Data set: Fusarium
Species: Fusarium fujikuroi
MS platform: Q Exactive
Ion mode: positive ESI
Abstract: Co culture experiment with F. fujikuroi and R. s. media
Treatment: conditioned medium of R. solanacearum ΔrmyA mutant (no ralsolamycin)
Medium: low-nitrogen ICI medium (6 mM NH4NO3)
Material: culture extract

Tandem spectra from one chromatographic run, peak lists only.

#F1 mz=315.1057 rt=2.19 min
[70.066, 59], [86.097, 43], [115.037, 72], [117.055, 76], [157.011, 33], [169.050, 34]
[174.991, 77], [179.035, 91], [181.086, 74], [183.063, 43], [185.043, 37], [193.002, 70]
[194.081, 78], [197.129, 77], [215.052, 58], [225.124, 82], [243.048, 946], [244.051, 111]
[253.071, 67], [299.075, 46], [313.088, 40], [315.105, 999]

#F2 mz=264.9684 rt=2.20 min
[61.012, 191], [70.066, 117], [73.066, 22], [113.060, 174], [119.053, 66], [131.071, 26]
[142.951, 103], [144.948, 38], [162.055, 79], [176.970, 99], [186.941, 53], [188.937, 28]
[192.962, 24], [201.076, 68], [202.969, 37], [203.969, 82], [204.965, 999], [205.966, 115]
[206.962, 94], [229.071, 22], [236.973, 23], [264.967, 27]

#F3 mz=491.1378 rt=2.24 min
[86.097, 28], [101.060, 19], [117.055, 51], [131.002, 11], [141.016, 42], [173.012, 73]
[177.034, 12], [190.050, 19], [191.023, 257], [197.130, 11], [209.034, 59], [257.063, 999]
[258.067, 117], [273.028, 74], [275.044, 30], [289.058, 21], [291.039, 206], [292.043, 11]
[309.052, 12], [319.034, 20], [403.135, 23], [489.195, 43]

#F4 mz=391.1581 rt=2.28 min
[57.071, 78], [71.087, 130], [100.113, 55], [101.061, 25], [111.006, 21], [115.037, 40]
[116.071, 24], [117.055, 43], [149.024, 999], [150.027, 76], [157.048, 24], [167.034, 87]
[185.043, 63], [206.977, 21], [227.053, 102], [245.092, 21], [273.059, 21], [284.991, 25]
[287.004, 20], [373.111, 29], [389.139, 38], [391.159, 203]

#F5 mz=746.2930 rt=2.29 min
[81.046, 33], [109.984, 37], [303.085, 31], [669.237, 155], [670.249, 53], [687.254, 999]
[688.256, 434], [689.250, 67], [728.280, 41], [738.259, 41], [746.291, 624]

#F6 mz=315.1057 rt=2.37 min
[73.066, 19], [74.061, 9], [101.024, 10], [101.061, 16], [115.037, 22], [117.055, 31]
[127.039, 21], [153.018, 17], [174.992, 13], [181.086, 9], [185.043, 9], [193.002, 12]
[195.063, 10], [199.058, 9], [211.060, 21], [215.053, 185], [216.056, 15], [223.058, 11]
[243.048, 446], [244.051, 41], [313.091, 18], [315.106, 999]

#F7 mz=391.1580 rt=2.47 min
[57.071, 81], [71.087, 135], [73.066, 18], [86.097, 38], [100.113, 138], [101.060, 16]
[115.037, 14], [117.055, 39], [121.065, 18], [123.044, 19], [129.055, 15], [149.024, 999]
[150.027, 90], [157.047, 32], [167.034, 78], [170.060, 29], [185.042, 61], [227.052, 128]
[233.033, 22], [241.012, 37], [389.141, 23], [391.158, 175]

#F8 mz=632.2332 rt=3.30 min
[57.958, 41], [117.055, 72], [186.223, 70], [283.130, 75], [301.142, 442], [335.071, 51]
[369.129, 64], [375.125, 55], [379.078, 56], [379.316, 49], [440.169, 77], [452.168, 103]
[470.178, 306], [573.224, 279], [575.239, 557], [632.231, 999]

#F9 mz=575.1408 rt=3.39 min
[179.035, 19], [217.050, 999], [218.053, 127], [245.079, 10], [259.060, 31], [301.071, 22]
[395.076, 152], [396.080, 54], [413.085, 32], [469.110, 12], [545.227, 10], [558.218, 20]

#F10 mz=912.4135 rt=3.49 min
[170.045, 97], [227.107, 102], [255.102, 416], [287.128, 999], [288.131, 179], [297.112, 57]
[305.140, 58], [329.138, 52], [352.155, 116], [362.139, 158], [363.123, 125], [369.169, 140]
[370.168, 53], [380.149, 412], [381.145, 155], [384.180, 147], [394.164, 147], [398.159, 133]
[412.175, 500], [413.178, 119], [430.185, 251], [470.181, 180]

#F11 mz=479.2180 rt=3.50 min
[115.076, 11], [117.055, 22], [121.065, 32], [217.050, 20], [271.096, 10], [334.145, 23]
[346.148, 12], [346.187, 72], [347.192, 21], [348.159, 34], [353.066, 27], [378.171, 34]
[420.181, 999], [421.184, 292], [422.187, 32], [479.218, 131]

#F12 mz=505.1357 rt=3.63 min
[115.076, 85], [117.055, 14], [170.045, 35], [217.050, 999], [218.053, 104], [237.060, 12]
[238.067, 24], [255.102, 56], [259.060, 40], [287.129, 24], [289.106, 24], [299.125, 13]
[301.071, 86], [327.123, 23], [343.081, 192], [344.084, 49], [352.156, 22], [353.064, 26]
[369.168, 22], [380.148, 28], [395.078, 52], [486.174, 27]
